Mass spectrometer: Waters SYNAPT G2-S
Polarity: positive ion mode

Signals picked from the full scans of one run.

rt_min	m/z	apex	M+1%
6.13	503.306	1.8e3	26
6.13	548.364	1.5e3	28
6.13	585.309	1.0e3	24
6.13	209.981	5.1e2	-
6.13	274.138	5.1e2	-
6.13	421.204	3.9e2	-
6.13	158.040	3.4e2	-
6.13	423.200	3.0e2	-
6.13	271.130	3.0e2	-
6.13	140.952	2.2e2	-
6.13	608.386	2.2e2	-
6.13	270.043	1.6e2	-
6.13	154.968	1.4e2	-
6.13	328.877	1.2e2	-
6.13	168.924	1.2e2	-
6.13	441.297	1.0e2	-
6.14	373.233	5.0e2	-
6.14	141.071	1.9e2	-
6.14	233.077	1.6e2	-
6.14	132.004	1.1e2	-
6.16	177.949	3.1e2	-
6.16	209.929	2.0e2	-
6.16	206.928	1.8e2	-
6.16	149.954	1.5e2	-
6.18	172.095	3.1e2	-
6.18	252.157	2.2e2	-
6.18	267.156	2.2e2	-
6.18	119.087	1.2e2	-
6.21	214.917	6.6e2	-
6.21	539.268	5.6e2	-
6.21	148.018	2.4e2	-
6.21	100.076	1.1e2	-
6.21	366.137	1.1e2	-
6.22	155.154	2.2e2	-
6.22	293.110	2.1e2	-
6.22	303.178	1.9e2	-
6.24	560.574	8.5e2	-
6.24	560.714	6.3e2	-
6.24	560.287	5.7e2	-
6.24	326.279	5.0e2	-
6.24	254.135	4.3e2	-
6.24	585.010	3.2e2	-
6.24	624.380	3.0e2	38
6.24	155.070	2.7e2	-
6.24	818.409	2.5e2	-
6.24	172.153	1.8e2	-
6.24	142.962	1.6e2	-
6.24	165.991	1.3e2	-
6.24	394.214	1.2e2	-
6.24	234.951	1.1e2	-
6.26	213.178	2.3e3	31
6.26	653.831	2.0e3	-
6.26	653.663	2.0e3	81
6.26	459.351	1.4e3	28
6.26	246.149	1.2e3	31
6.26	784.193	9.4e2	-
6.26	654.164	9.0e2	-
6.26	435.333	8.6e2	34
6.26	560.427	7.9e2	-
6.26	653.499	7.6e2	-
6.26	784.396	7.6e2	-
6.26	784.201	7.6e2	-
6.26	227.677	7.5e2	-
6.26	784.596	6.4e2	-
6.26	163.644	6.2e2	-
6.26	537.296	6.1e2	23
6.26	783.993	5.9e2	-
6.26	560.858	5.2e2	-
6.26	326.162	4.5e2	-
6.26	682.174	4.5e2	88
6.26	682.343	3.8e2	-
6.26	551.286	3.6e2	-
6.26	498.400	3.0e2	-
6.26	343.306	3.0e2	-
6.26	661.138	2.8e2	-
6.26	475.556	2.2e2	-
6.26	475.806	2.2e2	-
6.26	634.494	1.9e2	-
6.26	475.741	1.7e2	-
6.26	818.605	1.6e2	-
6.26	140.996	1.6e2	-
6.26	234.947	1.5e2	-
6.27	629.335	7.6e2	24
6.27	784.797	4.8e2	-
6.27	209.950	4.3e2	-
6.27	650.500	3.8e2	68
6.27	661.545	3.2e2	-
6.27	645.311	3.2e2	-
6.27	818.812	2.9e2	-
6.27	572.626	2.0e2	-
6.27	475.672	1.9e2	-
6.27	206.917	1.8e2	-
6.29	564.358	2.5e3	34
6.29	585.288	2.3e3	27
6.29	547.332	1.8e3	28
6.29	296.152	1.5e3	36
6.29	592.390	1.2e3	31
6.29	100.112	6.2e2	-
6.29	293.143	5.0e2	-
6.29	784.002	2.7e2	-
6.29	304.134	2.4e2	-
6.29	220.179	1.4e2	-
6.29	276.908	1.2e2	-
6.31	239.088	3.0e3	13
6.31	467.226	5.7e2	-
6.31	651.166	3.3e2	-
6.31	172.977	2.9e2	-
6.31	474.326	2.1e2	-
6.31	197.989	2.1e2	-
6.31	194.940	1.7e2	-
6.33	451.251	1.8e3	27
6.33	446.295	1.0e3	24
6.33	173.080	8.4e2	-
6.33	650.830	6.7e2	-
6.33	583.293	5.2e2	-
6.33	465.230	4.3e2	-
6.33	780.796	4.1e2	-
6.33	429.268	3.7e2	-
6.33	267.951	3.4e2	-
6.33	780.593	3.4e2	-
6.33	780.998	3.2e2	-
6.33	781.195	3.2e2	-
6.33	161.133	1.5e2	-
6.33	578.339	1.4e2	-
6.33	268.922	1.1e2	-
6.35	146.961	8.2e2	-
6.35	219.056	4.7e2	-
6.35	650.662	3.9e2	67
6.35	629.921	3.7e2	-
6.35	653.332	3.3e2	68
6.35	222.112	3.2e2	-
6.35	780.396	2.5e2	-
6.35	210.941	2.0e2	-
6.35	149.940	1.6e2	-
6.35	237.908	1.5e2	-
6.37	673.360	9.0e2	-
6.37	630.119	5.1e2	-
6.37	170.097	4.1e2	-
6.37	668.405	2.9e2	-
6.37	689.336	2.6e2	-
6.37	283.150	2.3e2	-
6.37	361.146	2.1e2	-
6.37	356.160	2.1e2	-
6.37	131.085	1.7e2	-
6.37	119.049	1.4e2	-
6.37	233.074	1.2e2	-
6.39	148.977	1.0e3	-
6.39	588.410	8.3e2	-
6.39	348.175	7.4e2	-
6.39	271.152	6.7e2	-
6.39	213.922	3.8e2	-
6.39	201.887	2.6e2	-
6.39	158.971	2.1e2	-
6.39	232.945	1.8e2	-
6.39	216.942	1.6e2	-
6.39	288.923	1.6e2	-
6.39	655.351	1.5e2	-
6.39	234.933	1.4e2	-
6.39	220.059	1.3e2	-
6.40	178.123	2.9e3	-
6.40	608.384	2.3e3	26
6.40	629.313	2.1e3	38
6.40	591.358	1.4e3	27
6.40	636.417	8.5e2	-
6.40	315.157	6.9e2	-
6.40	326.149	4.0e2	-
6.40	297.875	2.5e2	-
6.40	282.221	2.4e2	-
6.40	152.952	1.9e2	-
6.40	415.255	1.9e2	-
6.40	287.146	1.7e2	-
6.40	251.125	1.5e2	-
6.42	348.238	5.9e2	-
6.42	133.928	2.1e2	-
6.42	657.236	2.0e2	-
6.44	179.990	9.7e2	-
6.44	257.147	8.6e2	-
6.44	158.191	4.6e2	-
6.44	627.318	3.8e2	-
6.44	760.618	3.7e2	125
6.44	139.050	2.1e2	-
6.44	182.986	1.9e2	-
6.44	105.954	1.8e2	-
6.44	347.203	1.8e2	-
6.46	495.277	2.5e3	-
6.46	612.088	1.6e3	-
6.46	615.282	1.4e3	-
6.46	612.289	1.4e3	11
6.46	611.886	1.2e3	-
6.46	490.322	1.2e3	35
6.46	768.597	1.2e3	69
6.46	1006.827	1.2e3	-
6.46	615.081	1.1e3	-
6.46	615.482	1.1e3	-
6.46	768.850	1.0e3	78
6.46	612.488	1.0e3	-
6.46	615.682	9.5e2	-
6.46	750.867	9.1e2	57
6.46	511.251	8.4e2	-
6.46	764.858	8.4e2	-
